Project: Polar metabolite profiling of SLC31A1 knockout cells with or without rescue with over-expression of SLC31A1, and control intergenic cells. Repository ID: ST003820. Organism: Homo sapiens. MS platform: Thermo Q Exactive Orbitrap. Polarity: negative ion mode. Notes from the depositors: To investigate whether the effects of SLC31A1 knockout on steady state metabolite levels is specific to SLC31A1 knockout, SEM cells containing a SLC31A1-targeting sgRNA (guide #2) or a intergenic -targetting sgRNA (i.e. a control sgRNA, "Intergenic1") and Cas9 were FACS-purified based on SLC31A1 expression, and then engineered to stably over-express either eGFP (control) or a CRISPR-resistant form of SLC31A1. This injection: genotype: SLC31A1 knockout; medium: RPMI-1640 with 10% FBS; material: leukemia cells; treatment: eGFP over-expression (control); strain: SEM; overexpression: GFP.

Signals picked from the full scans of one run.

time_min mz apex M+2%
7.39 107.991 1.0e6 -
7.39 372.958 1.0e6 -
7.39 301.011 9.8e5 -
7.39 124.994 9.7e5 -
7.39 135.986 9.4e5 -
7.39 171.987 9.2e5 -
7.39 343.966 8.1e5 -
7.39 151.981 7.9e5 -
7.39 185.969 7.5e5 -
7.39 197.977 6.1e5 -
7.39 172.024 5.7e5 -
7.39 379.007 5.3e5 -
7.39 230.981 5.1e5 -
7.39 456.939 4.9e5 -
7.39 422.996 4.8e5 -
7.39 432.920 4.6e5 -
7.39 226.018 3.9e5 -
7.39 233.981 3.8e5 -
7.39 80.012 3.6e5 -
7.39 291.053 3.5e5 -
7.39 164.989 3.3e5 -
7.39 345.002 3.0e5 -
7.40 495.976 3.2e5 -
7.41 120.070 2.7e6 -
7.41 245.039 1.7e6 -
7.41 215.020 6.4e5 -
7.41 153.031 6.1e5 -
7.41 107.999 3.0e5 -
7.41 239.140 2.7e5 -
7.43 363.977 3.3e5 -
7.43 335.025 2.7e5 -
7.44 460.901 2.0e6 -
7.44 100.004 1.1e6 -
7.44 148.994 8.9e5 -
7.44 505.068 6.7e5 -
7.44 379.978 5.0e5 -
7.44 379.123 4.8e5 -
7.44 151.994 4.3e5 -
7.44 231.051 4.0e5 -
7.44 325.044 3.7e5 -
7.46 416.947 3.6e6 -
7.46 276.987 3.5e6 -
7.46 273.976 2.8e6 -
7.46 275.979 2.5e6 -
7.46 274.000 2.4e6 -
7.46 303.974 2.1e6 -
7.46 228.012 1.9e6 -
7.46 305.032 1.8e6 -
7.46 269.039 1.6e6 -
7.46 321.985 1.3e6 -
7.46 321.001 1.3e6 -
7.46 261.980 1.2e6 -
7.46 277.996 1.2e6 -
7.46 343.967 1.2e6 -
7.46 277.944 1.1e6 -
7.46 398.956 9.3e5 -
7.46 100.986 8.9e5 -
7.46 363.037 8.8e5 -
7.46 427.940 7.9e5 -
7.46 372.957 7.9e5 -
7.46 170.995 7.2e5 -
7.46 245.016 6.5e5 -
7.46 301.011 6.1e5 -
7.46 456.940 5.7e5 -
7.46 304.036 5.0e5 -
7.46 150.002 4.8e5 -
7.46 379.007 3.7e5 -
7.46 168.012 3.3e5 -
7.46 599.950 3.2e5 -
7.46 245.971 3.1e5 -
7.46 154.963 3.1e5 -
7.46 278.983 3.0e5 -
7.46 151.051 2.7e5 -
7.49 76.970 2.0e6 -
7.49 299.966 3.8e5 -
7.49 260.058 3.5e5 -
7.52 151.061 2.3e6 -
7.52 305.052 5.3e5 -
7.52 321.063 3.2e5 -
7.52 173.009 2.7e5 -
7.52 167.994 2.7e5 -
7.52 157.123 2.6e5 -
7.54 275.041 2.4e6 -
7.54 335.073 4.4e5 -
7.54 533.966 3.0e5 -
7.57 111.020 1.4e6 -
7.57 402.025 5.6e5 -
7.57 531.969 4.9e5 -
7.57 344.986 4.5e5 -
7.57 784.150 4.5e5 -
7.57 197.977 3.4e5 -
7.57 123.009 3.1e5 -
7.59 264.077 5.8e5 53
7.59 460.960 3.8e5 -
7.60 249.042 3.7e6 -
7.60 265.074 2.9e6 -
7.60 163.025 1.7e6 -
7.60 221.047 1.0e6 -
7.60 248.046 9.4e5 29
7.60 276.041 3.8e5 -
